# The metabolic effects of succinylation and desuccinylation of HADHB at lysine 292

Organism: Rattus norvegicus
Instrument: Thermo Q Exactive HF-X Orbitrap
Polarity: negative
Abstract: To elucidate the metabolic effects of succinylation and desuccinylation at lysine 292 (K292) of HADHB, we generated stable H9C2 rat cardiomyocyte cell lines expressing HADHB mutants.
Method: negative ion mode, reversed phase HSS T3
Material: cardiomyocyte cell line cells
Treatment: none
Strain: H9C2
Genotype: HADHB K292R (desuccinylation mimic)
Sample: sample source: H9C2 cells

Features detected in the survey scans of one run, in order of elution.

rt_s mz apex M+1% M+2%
51 499.675 1.8e6 - -
51 262.900 1.6e6 - -
51 322.856 1.5e6 - -
51 352.848 1.4e6 - -
51 523.634 1.3e6 - -
51 495.650 1.3e6 - -
51 379.741 1.3e6 - -
51 268.818 1.3e6 - -
51 631.559 1.2e6 - -
51 369.772 1.1e6 - -
51 134.046 1.1e6 - -
52 582.631 2.8e6 - -
52 414.734 2.6e6 - -
52 530.696 2.5e6 - -
52 429.729 2.1e6 - -
52 206.938 1.9e6 - -
52 354.846 1.9e6 - -
52 503.632 1.7e6 - -
52 494.723 1.7e6 - -
52 208.982 1.4e6 - -
52 580.643 1.3e6 - -
52 527.657 3.8e6 - -
52 556.638 2.2e6 - -
52 470.744 2.1e6 - -
52 310.817 1.2e6 - -
52 234.857 1.1e6 - -
52 310.797 1.0e6 - -
53 96.960 3.0e6 - -
53 590.654 1.7e6 - -
53 565.620 1.6e6 - -
53 457.683 1.3e6 - -
53 720.505 1.1e6 - -
54 585.617 2.2e6 - -
54 572.602 2.2e6 - -
54 794.428 2.2e6 - -
54 266.821 1.2e6 - -
55 555.638 1.6e6 - -
56 114.055 5.2e6 - -
56 255.232 3.8e6 - -
56 115.039 2.9e6 - -
56 179.055 2.6e6 - -
56 171.102 2.6e6 - -
56 504.943 2.4e6 - -
56 410.966 1.8e6 - -
56 203.020 1.6e6 - -
57 252.490 3.5e6 - -
57 158.845 3.1e6 - -
57 353.009 2.9e6 - -
57 140.011 2.4e6 - -
57 328.058 2.3e6 - -
57 359.882 2.2e6 - -
57 103.039 2.1e6 - -
57 472.966 2.1e6 - -
57 527.970 2.1e6 - -
57 220.031 2.1e6 - -
57 242.079 2.0e6 - -
57 108.011 1.7e6 - -
57 361.880 1.6e6 - -
57 143.034 1.2e6 - -
58 130.061 4.5e6 - -
58 153.868 4.2e6 - -
58 183.962 4.2e6 - -
58 221.984 4.1e6 - -
58 301.924 3.9e6 - -
58 415.007 3.9e6 - -
58 218.103 2.9e6 - -
58 287.986 2.6e6 - -
58 474.786 2.4e6 - -
58 170.832 2.3e6 - -
58 512.757 2.3e6 - -
58 510.762 2.2e6 - -
58 214.048 2.0e6 - -
58 79.956 2.0e6 - -
58 154.026 1.7e6 - -
58 256.059 1.7e6 - -
58 421.884 1.5e6 - -
58 131.034 1.4e6 - -
58 534.741 1.4e6 - -
58 452.804 5.0e6 - -
58 244.022 4.7e6 - -
58 363.925 2.8e6 - -
58 189.988 2.3e6 - -
58 480.111 2.0e6 - -
58 168.027 1.7e6 - -
58 172.830 1.6e6 - -
58 312.860 1.6e6 - -
58 385.963 1.4e6 - -
58 476.782 1.2e6 - -
58 228.861 1.2e6 - -
59 136.917 5.4e6 - -
59 250.859 4.5e6 - -
59 454.801 3.9e6 - -
59 254.902 2.6e6 - -
59 352.859 2.6e6 - -
59 416.828 2.3e6 - -
59 251.989 2.1e6 - -
59 478.828 2.0e6 - -
59 172.898 2.0e6 - -
59 290.861 2.0e6 - -
59 96.719 2.0e6 - -
59 408.774 1.0e6 - -
60 170.901 5.3e6 - -
60 318.876 4.3e6 - -
60 514.801 3.7e6 - -
60 248.863 3.7e6 - -
60 232.901 3.5e6 - -
60 310.864 3.3e6 - -
60 256.876 2.6e6 - -
60 218.932 2.1e6 - -
60 97.219 1.9e6 - -
60 348.820 1.9e6 - -
60 138.913 1.8e6 - -
60 252.857 1.7e6 - -
60 410.818 1.6e6 - -
60 572.764 1.6e6 - -
60 652.799 1.6e6 - -
60 296.869 1.4e6 - -
60 112.895 1.3e6 - -
60 212.874 8.8e5 - -
61 396.842 4.4e6 - -
61 199.018 2.2e6 - -
61 193.815 1.1e6 - -
61 516.800 1.1e6 - -
62 110.984 2.9e6 - -
64 155.864 2.6e6 - -
64 128.977 1.0e6 - -
64 96.955 1.8e6 - -
64 304.062 8.4e5 - -
65 197.022 5.1e6 - -
65 201.801 2.3e6 - -
65 259.808 1.5e6 - -
65 187.096 1.4e6 - -
65 512.757 1.3e6 - -
65 152.871 8.9e5 - -
67 652.800 4.5e6 - -
67 80.962 2.2e6 - -
67 106.980 2.1e6 - -
67 281.054 1.5e6 - -
67 259.021 2.6e6 - -
67 196.950 2.3e6 - -
67 159.965 2.2e6 - -
67 316.421 1.6e6 - -
67 156.916 1.2e6 - -
67 135.894 1.2e6 - -
68 189.035 3.6e6 - -
68 252.490 3.4e6 - -
68 168.990 3.3e6 - -
68 386.034 2.4e6 - -
68 158.924 1.8e6 - -
69 243.063 4.9e6 - -
69 216.043 4.9e6 - -
69 136.891 4.7e6 - -
69 97.958 3.9e6 - -
69 482.960 3.7e6 - -
69 308.978 3.3e6 - -
69 76.518 3.3e6 - -
69 115.003 3.3e6 - -
69 126.997 3.2e6 - -
69 147.029 3.1e6 - -
69 166.017 2.9e6 - -
69 154.918 2.7e6 - -
69 110.975 2.1e6 - -
69 112.014 2.0e6 - -
69 281.036 2.0e6 - -
69 79.956 1.9e6 - -
69 132.951 1.8e6 - -
69 522.953 1.3e6 - -
69 174.040 1.3e6 - -
70 278.043 5.3e6 - -
70 164.011 5.0e6 - -
70 709.119 4.8e6 - -
70 111.007 3.8e6 - -
70 114.932 3.6e6 - -
70 228.063 3.3e6 - -
70 257.043 2.8e6 - -
70 208.028 2.1e6 - -
70 160.061 2.1e6 - -
70 76.521 1.9e6 - -
70 112.039 1.7e6 - -
70 166.050 1.2e6 - -
70 633.128 3.7e6 - -
70 300.026 2.9e6 - -
70 166.008 1.5e6 - -
71 118.029 3.2e6 - -
71 337.099 1.8e6 - -
72 434.862 5.1e6 - -
72 345.963 1.3e6 - -
72 454.800 1.1e6 - -
72 478.822 1.1e6 - -
73 288.006 4.1e6 - -
73 554.817 2.5e6 - -
73 228.001 2.5e6 - -
73 334.842 1.8e6 - -
73 173.107 1.8e6 - -
73 483.981 1.4e6 - -
73 396.842 1.4e6 - -
73 217.029 1.3e6 - -
73 133.049 1.2e6 - -
73 390.803 1.1e6 - -
73 96.719 9.4e5 - -
73 280.060 9.1e5 - -
73 131.084 8.6e5 - -
73 321.122 7.3e5 - -
73 235.107 4.6e6 - -
73 532.842 1.9e6 - -
73 318.876 1.5e6 - -
73 197.086 1.1e6 - -
73 150.885 9.3e5 - -
74 195.089 3.6e6 - -
74 188.045 3.2e6 - -
74 257.090 2.6e6 - -
74 113.024 2.1e6 - -
74 196.894 1.9e6 - -
74 328.167 1.5e6 - -
74 190.071 1.5e6 - -
74 290.207 1.4e6 - -
74 138.128 1.4e6 - -
74 270.845 1.4e6 - -
74 452.803 1.3e6 - -
74 152.883 8.5e5 - -
74 127.050 7.3e5 - -
75 218.103 2.8e6 - -
75 102.055 1.8e6 - -
75 272.842 1.4e6 - -
75 140.011 1.4e6 - -
75 443.019 1.0e6 - -
75 177.040 1.0e6 - -
75 110.024 9.6e5 - -
75 170.833 8.5e5 - -
76 210.028 1.3e6 - -
76 448.004 2.2e6 - -
76 315.003 1.5e6 - -
76 535.872 8.9e5 - -
77 146.982 1.8e6 - -
77 662.101 1.6e6 - -
78 208.982 2.2e6 - -
78 171.027 2.1e6 - -
78 221.067 1.9e6 - -
78 588.074 1.4e6 - -
78 327.935 1.3e6 - -
78 336.986 8.1e5 - -
78 118.926 7.9e5 - -
79 579.025 3.4e6 - -
79 576.914 1.0e6 - -
79 115.058 6.0e5 - -
79 401.015 5.4e5 - -
79 289.510 9.6e5 - -
79 191.055 6.9e5 - -
79 155.045 5.6e5 - -
80 246.017 3.4e6 - -
80 212.089 2.6e6 - -
80 321.053 1.4e6 - -
80 362.102 1.0e6 - -
80 567.960 7.2e5 - -
80 358.860 6.0e5 - -
81 643.114 3.0e6 37 26
81 75.008 1.7e6 - -
81 184.061 5.8e5 - -
82 224.108 2.1e6 - -
82 98.948 1.1e6 - -
82 197.086 8.2e5 - -
82 359.082 7.3e5 - -
82 250.047 3.8e6 - -
82 219.076 1.0e6 - -
82 328.167 9.2e5 - -
82 308.006 6.5e5 - -
82 370.007 6.3e5 - -
82 332.050 5.7e5 - -
82 112.941 5.5e5 - -
82 390.803 5.2e5 - -
83 219.134 3.7e6 - -
83 174.022 5.9e5 - -
83 463.997 3.8e5 - -
84 209.060 1.3e6 - -
84 109.029 5.8e5 - -
84 259.022 5.1e5 - -
84 199.019 5.0e5 - -
84 126.030 4.9e5 - -
84 136.039 4.7e5 - -
84 211.001 4.7e5 - -
84 110.035 4.0e5 - -
85 96.953 7.1e5 - -
85 170.901 6.0e5 - -
85 185.043 5.6e5 - -
85 97.219 5.0e5 - -
85 352.859 4.3e5 - -
85 297.944 6.7e5 - -
85 192.033 6.5e5 - -
85 108.901 4.8e5 - -
85 139.039 4.6e5 - -
85 96.718 4.1e5 - -
85 182.045 3.6e5 - -
86 160.043 9.9e5 - -
86 234.869 6.0e5 - -
86 108.019 4.3e5 - -
86 236.866 3.8e5 - -
87 260.976 2.2e6 - -
87 282.957 1.2e6 - -
87 197.807 1.1e6 - -
87 118.040 4.1e5 - -
88 159.029 1.2e6 - -
88 152.883 4.8e5 - -
88 463.112 1.1e6 - -
88 382.550 8.7e5 - -
88 258.913 8.2e5 - -
88 625.948 4.9e5 - -
88 640.905 4.0e5 - -
89 87.044 1.0e6 - -
89 280.980 5.8e5 - -
89 336.985 5.0e5 - -
89 181.946 3.7e5 - -
90 118.968 2.1e6 - -
90 326.109 1.6e6 - -
90 298.931 1.5e6 - -
90 401.111 7.8e5 - -
91 195.810 8.3e5 - -
91 304.062 7.2e5 - -
91 199.804 5.7e5 - -
91 156.894 4.6e5 - -
91 238.928 4.5e5 - -
91 387.026 4.4e5 - -
91 163.075 4.2e5 - -
91 254.902 3.6e5 - -
91 223.018 3.1e6 - -
91 302.065 1.3e6 - -
91 236.931 1.2e6 - -
91 305.022 1.1e6 - -
91 242.079 7.6e5 - -
91 485.092 6.8e5 - -
91 119.946 6.8e5 - -
91 478.822 5.0e5 - -
91 296.951 4.9e5 - -
91 213.016 4.5e5 - -
92 178.962 1.7e6 - -
92 240.484 1.3e6 - -
92 197.042 8.3e5 - -
92 633.121 5.9e5 - -
92 163.039 5.8e5 - -
92 130.058 5.4e5 - -
92 238.899 5.3e5 - -
92 96.982 5.1e5 - -
92 118.926 4.8e5 - -
92 180.989 4.5e5 - -
92 200.944 4.3e5 - -
93 376.118 1.4e6 - -
93 158.126 6.3e5 - -
93 376.922 6.2e5 - -
93 253.032 5.6e5 - -
93 210.909 5.4e5 - -
93 96.986 4.8e5 - -
93 94.980 4.7e5 - -
94 238.911 4.9e5 - -
94 225.062 4.5e5 - -
94 113.059 4.4e5 - -
94 549.953 4.4e5 - -
94 353.003 4.2e5 - -
94 96.906 4.2e5 - -
94 324.961 8.8e5 - -
94 89.995 8.5e5 - -
94 621.974 6.1e5 - -
94 272.089 6.1e5 - -
94 390.803 4.3e5 - -
94 327.051 3.6e5 - -
95 151.042 2.5e6 - -
95 424.976 1.1e6 - -
95 309.457 6.6e5 - -
95 328.058 5.0e5 - -
95 364.959 4.5e5 - -
96 613.144 7.2e5 - -
96 184.061 5.8e5 - -
97 147.065 6.6e5 - -
97 144.029 5.7e5 - -
97 170.045 3.8e5 - -
97 156.066 6.6e5 - -
97 179.975 4.3e5 - -
97 215.198 4.0e5 - -
99 296.859 5.4e5 - -
99 112.941 5.2e5 - -
100 152.001 6.3e5 - -
100 198.975 5.4e5 - -
100 79.956 4.6e5 - -
100 503.959 4.1e5 - -
100 307.078 3.8e5 - -
101 100.003 8.6e5 - -
101 126.019 4.4e5 - -
102 349.971 5.4e5 - -
102 170.832 5.0e5 - -
102 139.039 4.4e5 - -
102 150.055 3.7e5 - -
103 96.975 1.7e6 - -
103 88.003 9.8e5 - -
103 461.948 6.0e5 - -
103 343.986 5.7e5 - -
103 281.986 4.6e5 - -
103 266.089 4.6e5 - -
103 410.081 4.6e5 - -
103 388.014 4.2e5 - -
103 117.043 3.8e5 - -
103 131.034 3.0e6 - -
103 289.944 5.3e5 - -
